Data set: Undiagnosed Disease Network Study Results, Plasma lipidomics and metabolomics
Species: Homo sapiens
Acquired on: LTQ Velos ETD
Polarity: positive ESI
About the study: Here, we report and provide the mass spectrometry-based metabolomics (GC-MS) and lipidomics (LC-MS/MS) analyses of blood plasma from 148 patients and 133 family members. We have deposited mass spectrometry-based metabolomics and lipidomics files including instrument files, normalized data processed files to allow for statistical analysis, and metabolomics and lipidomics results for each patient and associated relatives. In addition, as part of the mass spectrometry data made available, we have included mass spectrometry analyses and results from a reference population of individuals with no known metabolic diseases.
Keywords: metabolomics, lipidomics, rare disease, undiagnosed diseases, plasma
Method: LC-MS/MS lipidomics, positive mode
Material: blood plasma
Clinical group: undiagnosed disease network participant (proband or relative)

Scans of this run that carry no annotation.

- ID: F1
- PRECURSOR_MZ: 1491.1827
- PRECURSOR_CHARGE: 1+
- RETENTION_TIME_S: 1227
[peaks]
731.5186 : 58
760.5277 : 94
774.5581 : 8
943.5482 : 100

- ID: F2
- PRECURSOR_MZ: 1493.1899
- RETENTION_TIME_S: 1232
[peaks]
731.5577 : 32
732.5753 : 67
733.6306 : 29
746.5970 : 4
760.5703 : 53
761.5511 : 90
762.6394 : 51
774.6011 : 4
775.6595 : 11
943.5825 : 51
944.6016 : 100
945.6924 : 78

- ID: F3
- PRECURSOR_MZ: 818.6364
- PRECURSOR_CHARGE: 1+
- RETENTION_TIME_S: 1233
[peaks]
184.0137 : 11
633.4971 : 81
760.4954 : 100

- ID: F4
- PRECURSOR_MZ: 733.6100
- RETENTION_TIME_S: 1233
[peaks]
184.0736 : 100
185.0771 : 26
186.0778 : 11

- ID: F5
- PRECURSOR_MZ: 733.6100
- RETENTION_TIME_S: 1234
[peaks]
184.0566 : 100
185.0323 : 23
186.0257 : 11
715.5737 : 18

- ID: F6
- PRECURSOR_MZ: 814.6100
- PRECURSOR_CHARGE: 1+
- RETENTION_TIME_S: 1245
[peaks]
124.9999 : 4
184.0736 : 100
185.0771 : 38
186.0779 : 35
187.0813 : 7

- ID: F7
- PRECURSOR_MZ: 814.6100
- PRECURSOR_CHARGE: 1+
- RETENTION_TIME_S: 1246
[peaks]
184.0052 : 100
185.0088 : 41
186.0296 : 32
187.0502 : 7
771.5245 : 9

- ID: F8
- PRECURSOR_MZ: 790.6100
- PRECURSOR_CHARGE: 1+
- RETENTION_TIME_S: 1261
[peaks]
184.0736 : 100
185.0771 : 39
186.0779 : 37
187.0814 : 7
649.5184 : 7

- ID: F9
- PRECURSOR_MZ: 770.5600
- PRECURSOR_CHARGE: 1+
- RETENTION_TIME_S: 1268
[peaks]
95.0857 : 5
184.0736 : 100
341.3048 : 13
342.3088 : 20
343.3113 : 9
628.5432 : 5
629.5432 : 38

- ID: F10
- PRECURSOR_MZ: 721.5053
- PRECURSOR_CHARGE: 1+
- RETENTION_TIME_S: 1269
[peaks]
184.1195 : 38
185.0176 : 14
227.1122 : 7
280.3314 : 100
282.3017 : 11
339.3807 : 11
407.2177 : 10
420.3730 : 6
421.2048 : 9
452.5337 : 38
465.3265 : 5
538.5179 : 21
578.5457 : 25
580.5397 : 19
596.5145 : 38
597.5736 : 22
618.1360 : 8
622.4619 : 6
661.4167 : 23
662.4709 : 21
663.6066 : 19
664.5524 : 20
668.7823 : 9
702.5853 : 36
703.7971 : 13

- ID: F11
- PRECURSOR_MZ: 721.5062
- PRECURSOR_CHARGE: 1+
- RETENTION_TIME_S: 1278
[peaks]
184.0734 : 100
185.0770 : 27
186.0776 : 16

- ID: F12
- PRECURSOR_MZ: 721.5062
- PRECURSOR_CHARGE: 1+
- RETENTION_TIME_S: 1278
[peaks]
184.0113 : 100
184.9798 : 30
186.0523 : 13
479.2634 : 4
480.3622 : 5
506.3115 : 6
596.4979 : 5

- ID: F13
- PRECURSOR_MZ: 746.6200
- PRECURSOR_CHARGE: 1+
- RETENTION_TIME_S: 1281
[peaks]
184.0451 : 100
184.9917 : 16
603.6121 : 4
604.5898 : 6
605.5494 : 44
728.6354 : 12

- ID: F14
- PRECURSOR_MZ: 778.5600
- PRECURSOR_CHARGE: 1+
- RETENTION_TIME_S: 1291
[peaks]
385.2039 : 18
386.2156 : 32
387.2000 : 20
389.2427 : 14
390.1960 : 25
392.2397 : 76
393.2536 : 100
394.2208 : 44
653.6104 : 5
759.5294 : 10
760.5316 : 29

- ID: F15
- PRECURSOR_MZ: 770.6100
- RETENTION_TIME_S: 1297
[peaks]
184.0678 : 92
504.3938 : 6
629.5791 : 63
709.6556 : 12
710.5546 : 100
711.5314 : 39

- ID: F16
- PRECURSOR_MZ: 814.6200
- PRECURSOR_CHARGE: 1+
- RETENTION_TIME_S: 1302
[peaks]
183.9624 : 100
184.9572 : 17

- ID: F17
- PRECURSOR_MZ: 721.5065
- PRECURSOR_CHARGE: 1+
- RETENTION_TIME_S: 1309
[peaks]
183.9420 : 100
184.9468 : 9
703.3535 : 5

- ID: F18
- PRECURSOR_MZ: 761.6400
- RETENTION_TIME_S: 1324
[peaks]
184.0504 : 100
185.0598 : 32
186.0747 : 9
743.6497 : 21

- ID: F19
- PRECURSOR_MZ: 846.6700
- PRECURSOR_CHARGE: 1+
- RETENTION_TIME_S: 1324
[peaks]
184.0000 : 19
661.5784 : 41
787.5101 : 7
788.5526 : 100

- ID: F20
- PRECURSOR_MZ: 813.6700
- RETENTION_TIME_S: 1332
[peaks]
184.0211 : 100
185.0237 : 21
186.0220 : 5
753.6281 : 7
794.6774 : 17
795.6595 : 13

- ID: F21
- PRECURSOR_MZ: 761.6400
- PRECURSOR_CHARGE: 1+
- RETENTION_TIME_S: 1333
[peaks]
184.0051 : 100
185.0063 : 27
185.9830 : 9
743.5731 : 18

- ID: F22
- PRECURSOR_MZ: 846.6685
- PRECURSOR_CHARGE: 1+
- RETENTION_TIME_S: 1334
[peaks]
661.6551 : 14
787.4365 : 17
788.5538 : 100
816.5160 : 9

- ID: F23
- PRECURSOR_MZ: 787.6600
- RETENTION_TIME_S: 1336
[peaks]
184.0127 : 100
185.0061 : 21
186.0306 : 11
769.6619 : 29

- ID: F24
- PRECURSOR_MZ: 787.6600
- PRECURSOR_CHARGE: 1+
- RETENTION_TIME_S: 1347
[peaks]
184.0291 : 100
185.0140 : 18
186.0493 : 7
768.6639 : 4
769.6558 : 15

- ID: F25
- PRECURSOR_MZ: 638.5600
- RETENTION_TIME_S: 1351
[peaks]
337.3063 : 7
338.3320 : 15
339.3011 : 20
340.2947 : 15
341.3076 : 10
603.4897 : 100
620.6791 : 11
621.5568 : 92

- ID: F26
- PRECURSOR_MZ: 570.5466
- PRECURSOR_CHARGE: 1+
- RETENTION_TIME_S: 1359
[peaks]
123.0141 : 4
135.0072 : 11
137.0101 : 5
149.0084 : 6
158.1103 : 4
207.1338 : 5
225.1174 : 50
254.1906 : 24
271.2621 : 12
272.2191 : 100
299.1736 : 43
328.2562 : 15
496.4998 : 9

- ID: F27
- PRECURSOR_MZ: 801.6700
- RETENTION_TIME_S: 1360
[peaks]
184.0108 : 100
185.0338 : 20
782.6715 : 17
783.6874 : 14

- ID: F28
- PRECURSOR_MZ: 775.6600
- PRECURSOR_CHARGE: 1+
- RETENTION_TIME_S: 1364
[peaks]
184.0052 : 100
185.0328 : 21
186.0272 : 7
756.6376 : 6
757.6193 : 14

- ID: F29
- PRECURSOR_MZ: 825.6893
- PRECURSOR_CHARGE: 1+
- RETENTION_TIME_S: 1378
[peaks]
183.9615 : 100
185.0691 : 6
765.5576 : 12
766.4908 : 27
795.6885 : 8
807.6130 : 11

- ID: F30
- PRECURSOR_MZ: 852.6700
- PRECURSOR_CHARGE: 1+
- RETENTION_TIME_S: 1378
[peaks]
183.9788 : 100
184.9906 : 22
185.9741 : 7
669.6195 : 4
792.5258 : 25
793.5516 : 39
